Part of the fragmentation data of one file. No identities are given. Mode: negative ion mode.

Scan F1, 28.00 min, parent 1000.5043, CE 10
S, 30-100%: m/z 242.9428,174.9555

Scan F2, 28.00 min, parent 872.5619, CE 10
S, 30-100%: m/z 112.9859

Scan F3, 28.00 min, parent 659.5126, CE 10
S, 30-100%: m/z 659.5119

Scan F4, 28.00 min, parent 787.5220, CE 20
S, 30-100%: m/z 112.9864

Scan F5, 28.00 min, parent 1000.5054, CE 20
S, 30-100%: m/z 174.9570
M, 5-30%: m/z 242.9444

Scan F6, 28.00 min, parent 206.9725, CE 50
S, 30-100%: m/z 75.0032,118.9929
M, 5-30%: m/z 94.9930

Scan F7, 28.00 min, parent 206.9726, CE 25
S, 30-100%: m/z 162.9827,118.9930
M, 5-30%: m/z 206.9726
W, 0-5%: m/z 75.0032

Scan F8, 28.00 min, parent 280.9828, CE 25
S, 30-100%: m/z 280.9827
M, 5-30%: m/z 130.9923
W, 0-5%: m/z 96.9599,118.9923,263.1285,98.9650,126.9045,195.0659,212.0685,172.0876,223.1333,108.9901

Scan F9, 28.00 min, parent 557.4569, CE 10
S, 30-100%: m/z 557.4565
W, 0-5%: m/z 557.3087,556.4438

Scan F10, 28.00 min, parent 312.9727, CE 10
S, 30-100%: m/z 268.9825
M, 5-30%: m/z 312.9724
W, 0-5%: m/z 269.9858,174.9554,266.8522

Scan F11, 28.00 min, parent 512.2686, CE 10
S, 30-100%: m/z 512.2680
W, 0-5%: m/z 511.3995

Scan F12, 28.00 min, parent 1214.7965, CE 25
S, 30-100%: m/z 152.9957,457.2357
M, 5-30%: m/z 78.9589,458.2395
W, 0-5%: m/z 171.0062

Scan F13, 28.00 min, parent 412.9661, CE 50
S, 30-100%: m/z 168.9890,118.9922,83.9306
M, 5-30%: m/z 283.2640,101.9411,99.9255,78.9587,154.9997
W, 0-5%: m/z 96.9596,152.9951,218.9857,84.9305,68.9953,134.0368

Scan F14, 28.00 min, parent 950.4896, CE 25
S, 30-100%: m/z 146.9239,102.9342
M, 5-30%: m/z 192.9294,130.9403,148.9395

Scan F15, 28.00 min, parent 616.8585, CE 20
S, 30-100%: m/z 238.0774
W, 0-5%: m/z 616.8574,239.0745

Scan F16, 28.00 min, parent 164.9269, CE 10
S, 30-100%: m/z 164.9269,136.9321

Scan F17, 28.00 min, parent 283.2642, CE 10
S, 30-100%: m/z 283.2640
W, 0-5%: m/z 152.9783

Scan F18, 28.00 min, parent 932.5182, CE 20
S, 30-100%: m/z 174.9568
M, 5-30%: m/z 146.9620

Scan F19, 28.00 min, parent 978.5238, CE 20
S, 30-100%: m/z 146.9218,192.9273,102.9319
M, 5-30%: m/z 148.9374,130.9381,148.9173
W, 0-5%: m/z 194.9228,190.9268,112.9840

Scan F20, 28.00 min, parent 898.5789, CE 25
S, 30-100%: m/z 112.9841
W, 0-5%: m/z 116.9270

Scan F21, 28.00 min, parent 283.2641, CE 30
S, 30-100%: m/z 283.2640
W, 0-5%: m/z 137.0720,265.1813

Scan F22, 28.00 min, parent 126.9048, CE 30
S, 30-100%: m/z 126.9047
W, 0-5%: m/z 83.9305

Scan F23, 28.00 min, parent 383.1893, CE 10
S, 30-100%: m/z 383.1889

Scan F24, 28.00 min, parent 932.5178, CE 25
S, 30-100%: m/z 174.9564
M, 5-30%: m/z 146.9615

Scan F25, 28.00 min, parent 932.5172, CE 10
S, 30-100%: m/z 174.9557

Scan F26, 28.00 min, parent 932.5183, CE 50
S, 30-100%: m/z 146.9619
M, 5-30%: m/z 174.9567,118.9670
W, 0-5%: m/z 78.9599

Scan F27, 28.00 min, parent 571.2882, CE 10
S, 30-100%: m/z 571.2876
M, 5-30%: m/z 571.4333

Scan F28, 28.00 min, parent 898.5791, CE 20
S, 30-100%: m/z 112.9849
W, 0-5%: m/z 116.9278

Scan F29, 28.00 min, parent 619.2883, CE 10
S, 30-100%: m/z 619.2874
W, 0-5%: m/z 618.5821

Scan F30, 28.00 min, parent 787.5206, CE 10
S, 30-100%: m/z 112.9851
M, 5-30%: m/z 787.5194

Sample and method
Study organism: Homo sapiens
Title: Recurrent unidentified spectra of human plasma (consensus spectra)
